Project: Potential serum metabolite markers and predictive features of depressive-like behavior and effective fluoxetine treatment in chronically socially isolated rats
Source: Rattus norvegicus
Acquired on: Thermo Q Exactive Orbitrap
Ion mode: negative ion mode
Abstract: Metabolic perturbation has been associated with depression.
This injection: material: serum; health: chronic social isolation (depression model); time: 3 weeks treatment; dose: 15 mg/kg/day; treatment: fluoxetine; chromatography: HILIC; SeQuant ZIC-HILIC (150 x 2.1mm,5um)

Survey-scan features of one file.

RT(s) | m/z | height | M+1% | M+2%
212 | 496.2738 | 4.4e5 | 39 | -
212 | 216.8983 | 3.9e5 | - | -
212 | 199.0735 | 3.8e5 | - | -
212 | 92.0351 | 3.8e5 | - | -
212 | 253.0352 | 3.7e5 | - | -
212 | 71.0138 | 3.5e5 | - | -
212 | 217.0020 | 3.4e5 | - | -
212 | 160.0625 | 3.0e5 | - | -
212 | 116.9299 | 2.8e5 | - | -
212 | 345.1551 | 2.8e5 | - | -
212 | 117.0571 | 2.7e5 | - | -
212 | 72.9932 | 2.5e5 | - | -
212 | 205.0360 | 2.3e5 | - | -
212 | 131.0361 | 2.3e5 | - | -
212 | 510.2515 | 2.1e5 | - | -
212 | 159.0673 | 1.8e5 | - | -
212 | 593.3689 | 1.8e5 | - | -
212 | 178.0517 | 1.8e5 | - | -
212 | 512.2686 | 1.5e5 | - | -
212 | 265.1474 | 1.5e5 | - | -
212 | 688.9376 | 1.4e5 | - | -
212 | 325.1840 | 1.4e5 | - | -
212 | 130.0522 | 1.4e5 | - | -
212 | 138.0572 | 1.4e5 | - | -
212 | 247.0088 | 1.3e5 | - | -
212 | 79.9551 | 1.1e5 | - | -
212 | 163.0621 | 1.1e5 | - | -
212 | 135.0299 | 1.0e5 | - | -
212 | 293.1762 | 1.0e5 | - | -
212 | 92.0261 | 9.8e4 | - | -
212 | 173.0828 | 9.7e4 | - | -
212 | 166.0518 | 9.5e4 | - | -
212 | 177.0412 | 8.7e4 | - | -
212 | 175.0621 | 8.6e4 | - | -
212 | 231.9320 | 8.4e4 | - | -
212 | 151.0410 | 8.1e4 | - | -
212 | 93.0102 | 7.6e4 | - | -
215 | 128.9343 | 4.7e5 | - | -
215 | 86.0001 | 4.7e5 | - | -
215 | 162.0570 | 4.1e5 | - | -
215 | 118.9055 | 3.3e5 | - | -
215 | 150.0570 | 3.3e5 | - | -
215 | 100.0049 | 2.7e5 | - | -
215 | 100.9346 | 2.6e5 | - | -
215 | 171.9836 | 2.3e5 | - | -
215 | 99.0097 | 2.2e5 | - | -
215 | 255.9923 | 2.0e5 | - | -
215 | 79.9577 | 1.4e5 | - | -
215 | 120.9025 | 1.3e5 | - | -
215 | 171.9779 | 1.1e5 | - | -
215 | 297.1452 | 1.1e5 | - | -
215 | 96.0099 | 1.1e5 | - | -
215 | 157.0148 | 8.7e4 | - | -
215 | 209.0677 | 8.4e4 | - | -
215 | 886.5561 | 6.7e4 | - | -
215 | 166.0155 | 6.1e4 | - | -
215 | 130.9311 | 5.8e4 | - | -
215 | 62.9852 | 5.2e4 | - | -
215 | 144.0466 | 4.4e4 | - | -
218 | 134.8959 | 3.3e5 | - | -
218 | 136.8928 | 7.7e4 | - | -
221 | 287.0577 | 2.3e5 | - | -
224 | 160.9924 | 1.4e5 | - | -
224 | 203.0026 | 9.2e4 | - | -
224 | 182.0315 | 8.4e4 | - | -
224 | 289.0023 | 7.5e4 | - | -
224 | 365.0699 | 1.7e4 | - | -
228 | 185.0229 | 4.2e5 | - | -
228 | 239.0775 | 1.6e5 | - | -
228 | 187.0200 | 1.3e5 | - | -
228 | 301.9587 | 1.3e5 | - | -
228 | 98.0257 | 5.1e4 | - | -
228 | 269.0876 | 4.8e4 | - | -
228 | 259.9866 | 2.8e4 | - | -
228 | 196.0548 | 2.4e4 | - | -
231 | 209.0420 | 5.2e5 | 6 | -
231 | 230.0130 | 3.5e5 | 9 | -
231 | 212.0417 | 2.0e5 | - | -
231 | 92.0351 | 1.8e5 | - | -
231 | 116.0367 | 1.5e5 | - | -
231 | 257.0780 | 1.1e5 | - | -
231 | 144.0677 | 7.0e4 | - | -
231 | 181.0185 | 6.8e4 | - | -
231 | 233.0128 | 5.9e4 | - | -
231 | 195.8114 | 4.0e4 | - | -
231 | 190.0186 | 3.5e4 | - | -
231 | 170.0468 | 2.6e4 | - | -
231 | 307.1394 | 1.9e4 | - | -
231 | 857.5184 | 1.9e4 | - | -
234 | 203.9976 | 3.0e5 | 5 | -
234 | 277.0734 | 2.8e5 | 9 | -
234 | 244.0634 | 2.2e5 | - | -
234 | 307.0840 | 1.1e5 | - | -
234 | 276.0771 | 7.5e4 | - | -
234 | 320.0733 | 7.5e4 | - | -
234 | 274.0739 | 7.2e4 | - | -
234 | 243.0670 | 6.5e4 | - | -
234 | 248.9218 | 6.1e4 | - | -
234 | 150.0361 | 5.7e4 | - | -
234 | 214.8805 | 5.1e4 | - | -
234 | 279.0265 | 4.6e4 | - | -
234 | 304.0842 | 3.4e4 | - | -
234 | 260.0232 | 2.6e4 | - | -
234 | 159.8878 | 2.5e4 | - | -
234 | 308.1172 | 2.1e4 | - | -
234 | 584.2702 | 1.6e4 | - | -
234 | 370.1351 | 1.6e4 | - | -
234 | 642.3854 | 1.5e4 | - | -
234 | 216.8773 | 1.4e4 | - | -
234 | 191.0568 | 1.1e4 | - | -
234 | 218.0675 | 9.4e3 | - | -
234 | 150.0333 | 8.5e3 | - | -
234 | 267.0471 | 8.2e3 | - | -
237 | 88.0410 | 5.0e5 | - | -
237 | 186.0462 | 3.6e5 | - | -
237 | 347.0835 | 2.6e5 | - | -
237 | 202.0728 | 1.1e5 | - | -
237 | 85.0300 | 9.5e4 | - | -
237 | 248.0773 | 7.0e4 | - | -
237 | 204.0881 | 6.4e4 | - | -
237 | 162.9409 | 4.6e4 | - | -
237 | 244.0513 | 3.5e4 | - | -
237 | 201.0582 | 2.8e4 | - | -
237 | 231.0683 | 2.7e4 | - | -
237 | 173.0270 | 2.5e4 | - | -
237 | 253.0195 | 2.3e4 | - | -
237 | 306.0877 | 2.2e4 | - | -
237 | 114.0209 | 1.8e4 | - | -
237 | 160.9364 | 1.2e4 | - | -
237 | 92.0076 | 1.2e4 | - | -
237 | 384.0971 | 1.1e4 | - | -
241 | 194.0426 | 4.5e5 | 3 | 8
241 | 131.0474 | 4.4e5 | - | -
241 | 246.0667 | 2.0e5 | 13 | 41
241 | 245.0474 | 1.3e5 | 11 | -
241 | 61.9897 | 1.1e5 | - | -
241 | 62.0012 | 5.6e4 | - | -
241 | 286.1408 | 5.5e4 | - | -
241 | 275.0578 | 4.4e4 | - | -
241 | 321.1011 | 4.3e4 | - | -
241 | 305.0684 | 3.7e4 | - | -
241 | 408.1511 | 3.4e4 | - | -
241 | 61.9756 | 3.2e4 | - | -
241 | 137.0367 | 3.1e4 | - | -
241 | 637.3955 | 3.1e4 | 33 | -
241 | 291.0890 | 2.2e4 | - | -
241 | 88.0046 | 1.3e4 | - | -
244 | 216.0565 | 3.1e5 | - | -
244 | 239.9975 | 2.5e5 | 13 | -
244 | 241.8992 | 2.1e5 | - | -
244 | 233.0840 | 1.2e5 | - | -
244 | 62.9852 | 1.2e5 | - | -
244 | 161.9145 | 6.2e4 | - | -
244 | 181.9960 | 4.6e4 | - | -
244 | 277.0558 | 4.6e4 | - | -
244 | 260.0022 | 4.4e4 | - | -
244 | 250.0755 | 3.8e4 | - | -
244 | 157.0148 | 3.8e4 | - | -
244 | 160.0414 | 3.6e4 | - | -
244 | 372.1773 | 3.5e4 | - | -
244 | 124.9853 | 3.2e4 | - | -
244 | 261.0784 | 3.1e4 | - | -
244 | 295.0821 | 2.7e4 | - | -
244 | 122.8955 | 2.0e4 | - | -
244 | 180.0129 | 1.9e4 | - | -
244 | 251.0036 | 1.8e4 | - | -
244 | 307.0661 | 1.7e4 | - | -
244 | 333.0634 | 1.4e4 | - | -
244 | 303.0529 | 1.3e4 | - | -
244 | 153.0204 | 1.2e4 | - | -
247 | 115.9220 | 1.2e5 | - | -
247 | 255.0181 | 6.9e4 | - | -
247 | 583.2670 | 6.8e4 | - | -
247 | 89.0326 | 5.2e4 | - | -
247 | 225.0442 | 4.9e4 | - | -
247 | 368.0597 | 4.4e4 | - | -
247 | 61.9749 | 4.0e4 | - | -
247 | 333.0285 | 3.5e4 | - | -
247 | 239.0525 | 1.7e4 | - | -
247 | 116.9222 | 1.6e4 | - | -
247 | 415.2254 | 1.6e4 | - | -
247 | 176.0030 | 1.6e4 | - | -
247 | 107.0507 | 1.6e4 | - | -
247 | 154.0157 | 1.4e4 | - | -
250 | 220.0466 | 2.0e5 | - | -
250 | 241.9768 | 1.8e5 | - | -
250 | 496.0913 | 6.4e4 | - | -
250 | 132.0466 | 5.6e4 | - | -
250 | 306.1015 | 4.2e4 | - | -
250 | 375.0869 | 1.8e4 | - | -
250 | 504.1350 | 1.4e4 | - | -
250 | 144.0312 | 7.6e3 | - | -
250 | 69.0345 | 7.0e3 | - | -
254 | 135.0464 | 1.8e5 | - | -
254 | 129.0206 | 1.7e5 | 6 | -
254 | 567.1717 | 1.3e5 | - | -
254 | 71.0139 | 9.3e4 | - | -
254 | 115.0221 | 9.2e4 | - | -
254 | 239.0775 | 8.2e4 | - | -
254 | 319.0589 | 7.7e4 | 24 | 44
254 | 381.0997 | 6.8e4 | - | -
254 | 107.0516 | 5.0e4 | - | -
254 | 403.1246 | 4.8e4 | - | -
254 | 501.2885 | 4.2e4 | - | -
254 | 758.2897 | 3.6e4 | - | -
254 | 172.0624 | 2.6e4 | - | -
254 | 435.0754 | 2.6e4 | - | -
254 | 391.2253 | 1.9e4 | - | -
254 | 318.0636 | 1.9e4 | - | -
254 | 89.0372 | 1.8e4 | - | -
254 | 194.9976 | 1.7e4 | - | -
254 | 411.1104 | 1.7e4 | - | -
254 | 161.0272 | 1.6e4 | - | -
254 | 121.0056 | 1.3e4 | - | -
254 | 189.0467 | 1.2e4 | - | -
254 | 309.1740 | 1.1e4 | - | -
254 | 380.1743 | 9.6e3 | - | -
254 | 278.9984 | 7.4e3 | - | -
254 | 91.0031 | 7.4e3 | - | -
257 | 185.0229 | 1.9e5 | - | -
257 | 179.0358 | 1.8e5 | 9 | -
257 | 105.0204 | 9.6e4 | - | -
257 | 187.0199 | 5.6e4 | - | -
257 | 151.0080 | 5.5e4 | - | -
257 | 609.3646 | 4.6e4 | 41 | -
257 | 255.0545 | 1.7e4 | - | -
257 | 232.0829 | 1.3e4 | - | -
257 | 346.1583 | 1.2e4 | - | -
257 | 272.0459 | 1.0e4 | - | -
260 | 512.2681 | 4.7e5 | 29 | -
260 | 117.0208 | 3.1e5 | - | -
260 | 145.0782 | 1.2e5 | - | -
260 | 303.0719 | 7.1e4 | - | -
260 | 142.0520 | 4.4e4 | - | -
260 | 218.9971 | 4.0e4 | - | -
260 | 716.2782 | 3.2e4 | - | -
260 | 180.8795 | 2.4e4 | - | -
260 | 195.0338 | 1.8e4 | - | -
260 | 119.9482 | 1.7e4 | - | -
260 | 173.9874 | 1.6e4 | - | -
264 | 155.0030 | 8.1e4 | - | -
264 | 140.0113 | 5.3e4 | - | -
264 | 251.0859 | 3.6e4 | - | -
264 | 231.0987 | 3.2e4 | - | -
264 | 166.0518 | 2.9e4 | - | -
264 | 273.0422 | 2.9e4 | - | -
264 | 119.0408 | 1.8e4 | - | -
264 | 405.2128 | 1.8e4 | - | -
264 | 263.0580 | 1.5e4 | - | -
264 | 111.0214 | 1.4e4 | - | -
267 | 296.9794 | 5.1e4 | - | -
267 | 297.1188 | 4.7e4 | - | -
267 | 351.0567 | 2.5e4 | - | -
267 | 80.9646 | 2.4e4 | - | -
267 | 733.2808 | 2.0e4 | - | -
267 | 377.1451 | 1.7e4 | - | -
270 | 711.2993 | 1.7e5 | 38 | -
270 | 227.9976 | 1.4e5 | - | -
270 | 390.0677 | 1.3e5 | - | -
270 | 176.0572 | 1.2e5 | - | -
270 | 233.0477 | 7.3e4 | - | -
270 | 79.9556 | 7.0e4 | - | -
270 | 89.0025 | 6.9e4 | - | -
270 | 335.1345 | 6.3e4 | - | -
270 | 157.0153 | 6.2e4 | - | -
270 | 303.0178 | 5.4e4 | - | -
270 | 199.0386 | 4.6e4 | - | -
270 | 151.0411 | 4.4e4 | - | -
270 | 269.9607 | 4.3e4 | - | -
270 | 725.2783 | 4.1e4 | - | -
270 | 429.9902 | 3.9e4 | - | -
270 | 363.0491 | 3.9e4 | - | -
270 | 548.1440 | 3.6e4 | - | -
270 | 677.1062 | 3.2e4 | - | -
270 | 246.0076 | 3.0e4 | - | -
270 | 225.9855 | 2.7e4 | - | -
270 | 190.0728 | 1.3e4 | - | -
274 | 202.0413 | 1.2e5 | - | -
274 | 409.0234 | 4.2e4 | - | -
274 | 581.3325 | 2.9e4 | - | -
274 | 794.3434 | 2.7e4 | - | -
274 | 483.1189 | 2.5e4 | - | -
274 | 79.9547 | 2.3e4 | - | -
274 | 253.0928 | 2.2e4 | - | -
274 | 232.0510 | 2.1e4 | - | -
274 | 201.0354 | 1.9e4 | - | -
277 | 203.0375 | 5.1e5 | 6 | -
277 | 91.0043 | 3.6e5 | - | -
277 | 134.8959 | 2.9e5 | - | -
277 | 79.9569 | 2.1e5 | - | -
277 | 136.8927 | 9.8e4 | - | -
277 | 80.9656 | 9.4e4 | - | -
277 | 188.9504 | 7.1e4 | - | -
277 | 677.0300 | 5.5e4 | 29 | -
277 | 718.5209 | 3.1e4 | - | -
277 | 276.0180 | 3.1e4 | - | -
277 | 164.8369 | 2.9e4 | - | -
277 | 448.9889 | 2.2e4 | - | -
277 | 267.0718 | 1.6e4 | - | -
277 | 386.0663 | 1.6e4 | - | -
277 | 510.2519 | 1.3e4 | - | -
280 | 655.0482 | 5.1e5 | 28 | 16
280 | 442.0382 | 5.1e5 | 18 | 8
280 | 132.0466 | 3.6e5 | - | -
280 | 496.2735 | 2.0e5 | 26 | -
280 | 388.0343 | 1.7e5 | 18 | -
280 | 638.0219 | 1.6e5 | 34 | 16
280 | 160.8429 | 1.2e5 | - | -
280 | 162.8400 | 8.9e4 | - | -
280 | 74.6775 | 5.9e4 | - | -
280 | 327.0442 | 5.7e4 | - | -
280 | 135.8959 | 4.5e4 | - | -
280 | 398.9357 | 4.1e4 | - | -
280 | 279.9894 | 3.7e4 | - | -
280 | 885.0849 | 3.5e4 | - | -
280 | 491.0796 | 3.1e4 | - | -
280 | 205.0721 | 3.1e4 | - | -
280 | 210.9946 | 3.0e4 | - | -
280 | 498.1014 | 2.5e4 | - | -
280 | 360.0391 | 2.3e4 | - | -
280 | 311.9273 | 1.9e4 | - | -
280 | 131.0387 | 1.6e4 | - | -
280 | 220.0354 | 1.6e4 | - | -
280 | 196.0081 | 1.5e4 | - | -
280 | 132.9014 | 1.4e4 | - | -
280 | 261.0421 | 1.4e4 | - | -
284 | 229.9765 | 2.7e5 | 7 | -
284 | 213.0020 | 2.6e5 | - | -
284 | 345.0550 | 7.7e4 | - | -
284 | 709.2833 | 7.4e4 | 45 | -
284 | 211.9204 | 6.2e4 | - | -
284 | 212.0839 | 6.0e4 | - | -
284 | 211.9834 | 4.3e4 | - | -
284 | 152.0363 | 3.0e4 | - | -
284 | 541.1604 | 2.9e4 | - | -
284 | 661.1115 | 2.0e4 | - | -
284 | 189.9504 | 1.6e4 | - | -
284 | 145.0153 | 1.5e4 | - | -
284 | 110.0010 | 1.4e4 | - | -
284 | 150.0206 | 1.2e4 | - | -
287 | 563.0546 | 4.4e5 | 26 | -
287 | 446.9935 | 2.9e5 | 20 | -
287 | 137.0367 | 2.7e5 | 10 | -
287 | 445.0020 | 4.5e4 | - | -
287 | 89.0464 | 4.4e4 | - | -
287 | 108.0467 | 4.0e4 | - | -
287 | 470.0692 | 3.8e4 | - | -
287 | 93.0466 | 3.1e4 | - | -
287 | 660.0036 | 2.8e4 | - | -
287 | 179.8833 | 2.2e4 | - | -
287 | 242.0129 | 2.2e4 | - | -
287 | 567.3174 | 2.0e4 | - | -
290 | 219.0322 | 1.4e5 | - | -
290 | 71.0139 | 8.9e4 | - | -
290 | 387.0503 | 8.4e4 | - | -
290 | 209.0674 | 6.2e4 | - | -
290 | 299.0770 | 6.0e4 | - | -
290 | 431.0764 | 4.2e4 | - | -
290 | 350.0450 | 3.8e4 | - | -
290 | 340.0107 | 3.4e4 | - | -
290 | 218.0357 | 3.4e4 | - | -
290 | 462.9678 | 3.2e4 | - | -
290 | 105.0241 | 2.2e4 | - | -
290 | 278.0701 | 1.9e4 | - | -
290 | 380.1746 | 1.7e4 | - | -
290 | 277.0734 | 1.6e4 | - | -
293 | 296.9796 | 9.8e4 | - | -
293 | 294.1016 | 9.2e4 | - | -
293 | 246.9916 | 8.9e4 | - | -
293 | 89.0030 | 7.9e4 | - | -
293 | 173.0574 | 6.6e4 | - | -
293 | 89.0157 | 5.2e4 | - | -
293 | 206.0134 | 5.0e4 | - | -
293 | 410.0162 | 3.3e4 | - | -
293 | 445.1901 | 2.8e4 | - | -
293 | 554.3149 | 2.5e4 | - | -
293 | 293.1241 | 2.4e4 | - | -
293 | 375.1937 | 1.7e4 | - | -
297 | 134.0484 | 3.3e5 | - | -
297 | 218.0673 | 1.4e5 | - | -
297 | 220.9764 | 2.6e4 | - | -
297 | 720.1300 | 9.3e3 | - | -
300 | 106.0238 | 1.3e5 | - | -
300 | 130.0521 | 8.1e4 | - | -
300 | 254.9932 | 7.6e4 | - | -
300 | 105.0168 | 2.7e4 | - | -
300 | 105.0240 | 2.5e4 | - | -
300 | 277.0828 | 2.0e4 | - | -
300 | 439.1606 | 1.4e4 | - | -
300 | 531.8537 | 1.3e4 | - | -
300 | 176.9945 | 8.4e3 | - | -
303 | 230.9971 | 2.2e5 | - | -
303 | 115.0050 | 2.2e5 | 5 | -
303 | 239.0774 | 8.5e4 | 11 | -
303 | 131.0361 | 7.9e4 | - | -
303 | 553.3012 | 6.5e4 | - | -
303 | 323.0706 | 6.4e4 | - | -
303 | 247.0631 | 6.3e4 | - | -
303 | 89.0342 | 5.7e4 | - | -
303 | 133.0519 | 5.1e4 | - | -
